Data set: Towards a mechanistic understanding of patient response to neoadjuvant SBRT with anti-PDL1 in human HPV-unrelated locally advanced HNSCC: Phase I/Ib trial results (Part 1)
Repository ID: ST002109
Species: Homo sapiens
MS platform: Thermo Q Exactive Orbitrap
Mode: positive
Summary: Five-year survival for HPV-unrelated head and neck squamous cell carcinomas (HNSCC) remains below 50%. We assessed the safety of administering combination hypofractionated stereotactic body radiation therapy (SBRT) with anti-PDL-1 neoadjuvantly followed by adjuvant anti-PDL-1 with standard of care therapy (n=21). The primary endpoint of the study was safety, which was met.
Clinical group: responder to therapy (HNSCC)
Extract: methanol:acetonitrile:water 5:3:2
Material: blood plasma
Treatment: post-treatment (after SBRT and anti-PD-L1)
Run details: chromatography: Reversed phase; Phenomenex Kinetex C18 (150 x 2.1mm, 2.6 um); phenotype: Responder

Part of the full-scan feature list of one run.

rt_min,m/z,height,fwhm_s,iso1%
3.61,81.045,7.1e6,29,5
3.61,100.064,4.6e6,35,5
3.61,96.056,5.6e5,27,-
3.61,69.046,3.6e5,24,-
3.61,96.069,3.1e5,3,-
3.61,80.050,3.0e5,34,-
3.61,107.061,2.9e5,35,-
3.62,163.098,2.9e6,30,9
3.62,138.066,1.2e6,36,7
3.62,120.056,5.6e5,32,-
3.62,166.097,4.8e5,38,-
3.62,124.051,1.4e6,35,-
3.62,136.087,8.6e5,32,-
3.62,161.082,8.0e5,32,9
3.62,137.082,7.2e5,37,-
3.62,108.056,4.8e5,35,-
3.62,148.087,4.0e5,29,-
3.62,149.082,4.0e5,30,-
3.62,123.055,3.4e5,15,9
3.63,111.092,8.5e5,4,6
3.63,112.087,7.2e5,3,-
3.63,109.076,3.6e5,18,9
3.65,125.090,3.8e5,14,-
3.67,69.046,4.0e5,8,4
3.67,100.051,3.0e5,35,-
3.68,85.077,2.5e6,16,5
3.68,87.092,5.6e5,5,5
3.68,126.103,5.4e5,6,-
3.69,87.056,2.8e5,39,-
3.70,95.061,1.2e6,35,-
3.71,99.056,4.2e6,27,5
3.72,104.107,3.8e5,2,-
3.72,123.055,3.1e5,4,-
3.78,104.107,8.9e5,2,5
3.78,105.043,6.7e5,3,3
3.78,90.977,4.0e5,2,-
3.78,89.069,3.2e5,3,-
3.79,808.583,4.0e5,6,-
3.79,144.982,4.6e6,1,5
3.79,167.013,2.7e6,2,6
3.79,151.035,6.3e5,2,-
3.79,208.039,6.2e5,2,-
3.79,399.769,3.5e5,4,49
3.80,111.040,2.3e6,7,-
3.80,102.034,1.9e7,4,-
3.80,122.547,1.1e7,3,-
3.80,94.046,6.6e6,2,1
3.80,223.988,3.0e6,8,3
3.80,81.521,2.6e6,4,-
3.80,139.018,1.9e6,12,4
3.80,102.536,1.7e6,3,-
3.80,123.049,1.2e6,3,-
3.80,123.041,1.1e6,2,-
3.80,95.044,8.7e5,3,-
3.80,114.559,8.3e5,2,-
3.80,94.546,7.7e5,2,-
3.80,164.067,7.5e5,4,12
3.80,280.655,5.6e5,5,-
3.80,97.992,5.5e5,15,-
3.80,73.533,5.2e5,3,-
3.80,178.991,5.2e5,15,-
3.80,774.600,4.8e5,5,-
3.80,147.076,4.7e5,1,-
3.80,94.547,4.5e5,2,-
3.80,104.031,4.1e5,4,-
3.80,478.292,3.2e5,3,28
3.81,760.584,3.7e6,5,-
3.81,782.568,2.0e6,6,53
3.81,786.600,2.0e6,6,47
3.81,758.569,1.2e6,5,44
3.81,762.591,4.6e5,5,18
3.81,806.569,4.3e5,6,52
3.81,734.568,5.1e5,5,51
3.81,138.055,2.9e5,2,-
3.82,84.058,5.4e5,2,-
3.82,111.520,3.1e5,6,-
3.83,84.081,2.5e6,12,6
3.83,130.522,1.3e6,6,-
3.83,108.023,1.2e6,5,-
3.83,131.534,8.3e5,6,-
3.83,112.018,6.4e5,8,-
3.83,110.522,3.8e5,3,-
3.83,83.061,7.2e7,14,5
3.83,520.339,7.6e6,4,30
3.83,110.020,4.5e6,4,-
3.83,524.372,2.2e6,6,35
3.83,496.339,2.1e6,8,29
3.83,761.588,1.7e6,5,-
3.83,167.998,1.7e6,15,5
3.83,111.021,1.5e6,8,-
3.83,119.082,1.3e6,11,-
3.83,195.993,1.3e6,15,-
3.83,184.073,9.1e5,4,-
3.83,279.647,7.8e5,4,-
3.83,149.988,7.2e5,6,-
3.83,97.077,6.6e5,15,-
3.83,544.338,4.8e5,5,28
3.83,140.951,4.8e5,6,-
3.83,89.507,4.7e5,5,-
3.83,468.308,4.5e5,3,29
3.83,701.558,4.5e5,5,45
3.83,748.584,3.9e5,5,43
3.83,194.525,3.6e5,4,-
3.83,132.531,3.4e5,4,-
3.83,116.524,3.3e5,6,-
3.83,139.988,3.3e5,7,-
3.83,109.023,3.2e5,4,-
3.83,546.355,2.8e5,5,27
3.84,522.355,1.0e7,5,28
3.84,154.990,1.4e6,6,-
3.84,703.574,6.3e5,5,44
3.84,174.012,4.0e5,27,-
3.85,182.985,4.1e5,7,-
3.85,482.324,3.1e5,5,-
3.86,74.097,1.8e6,9,5
3.86,104.107,4.9e5,2,-
3.86,378.041,4.5e5,9,18
3.87,369.351,5.3e5,8,-
3.87,337.014,3.5e5,12,-
3.87,165.983,3.1e5,14,-
3.92,181.528,2.9e5,3,-
3.92,102.055,1.3e6,14,-
3.93,371.020,7.3e5,11,15
3.93,118.050,4.5e5,12,-
3.94,317.056,1.5e6,11,-
3.96,177.087,1.8e7,17,6
3.96,342.015,1.5e6,15,-
3.96,159.076,1.1e6,16,7
3.99,181.988,3.1e5,5,-
3.99,109.522,2.0e6,7,-
3.99,153.993,7.9e5,6,5
3.99,74.061,5.3e5,19,-
3.99,129.066,4.9e5,16,-
4.00,187.071,3.8e6,15,9
4.00,205.082,1.2e6,19,8
4.00,126.972,3.9e5,17,-
4.01,104.107,7.1e5,5,-
4.01,329.030,5.8e5,10,-
4.01,88.040,3.2e5,7,-
4.04,288.004,3.5e5,11,-
4.07,217.082,3.3e5,18,-
4.08,102.055,8.1e5,2,-
4.08,134.045,5.4e5,16,-
4.08,176.010,4.2e5,11,13
4.08,143.081,3.3e5,6,-
4.09,293.097,2.0e8,17,11
4.09,346.009,2.6e7,10,11
4.09,235.092,1.8e7,18,9
4.09,160.060,5.2e6,17,8
4.09,638.099,4.2e6,8,25
4.09,132.066,1.9e6,13,6
4.09,349.017,1.8e6,12,9
4.09,344.014,1.6e6,10,10
4.09,186.539,1.4e6,17,15
4.09,302.019,1.4e6,12,9
4.09,175.012,1.2e6,11,-
4.09,104.107,1.1e6,4,-
4.09,367.991,7.6e5,8,16
4.09,84.045,6.2e5,20,-
4.09,691.010,6.0e5,5,40
4.09,522.089,4.7e5,10,-
4.09,580.094,4.6e5,9,-
4.09,195.526,4.1e5,10,12
4.09,131.082,3.9e5,21,-
4.09,176.055,3.8e5,18,-
4.09,708.037,3.7e5,6,29
4.09,636.104,2.9e5,6,37
4.11,102.055,7.8e5,2,-
4.11,381.985,8.4e5,8,10
4.16,102.055,7.3e5,5,-
4.16,930.189,6.7e5,9,38
4.16,74.097,6.4e5,3,-
4.16,145.049,5.5e5,22,-
4.16,74.061,4.8e5,4,-
4.16,175.031,3.4e5,38,-
4.16,166.026,3.2e5,27,15
4.16,88.076,3.0e5,18,-
4.17,315.079,9.7e6,44,11
4.17,189.087,2.0e6,30,10
4.17,247.092,7.0e5,14,-
4.17,143.081,3.4e5,17,-
4.22,131.082,3.3e5,21,-
4.22,104.107,1.1e6,3,-
4.24,102.055,5.7e5,4,-
4.31,331.044,5.0e5,36,-
4.31,331.053,4.2e5,20,-
4.33,102.055,4.3e5,2,-
4.73,127.039,1.7e6,2,8
4.73,111.044,3.4e5,2,-
4.74,143.034,7.6e5,2,7
4.74,110.060,6.8e5,2,9
4.74,129.055,4.3e5,2,-
4.74,90.092,3.4e5,2,-
4.74,96.045,3.1e5,2,-
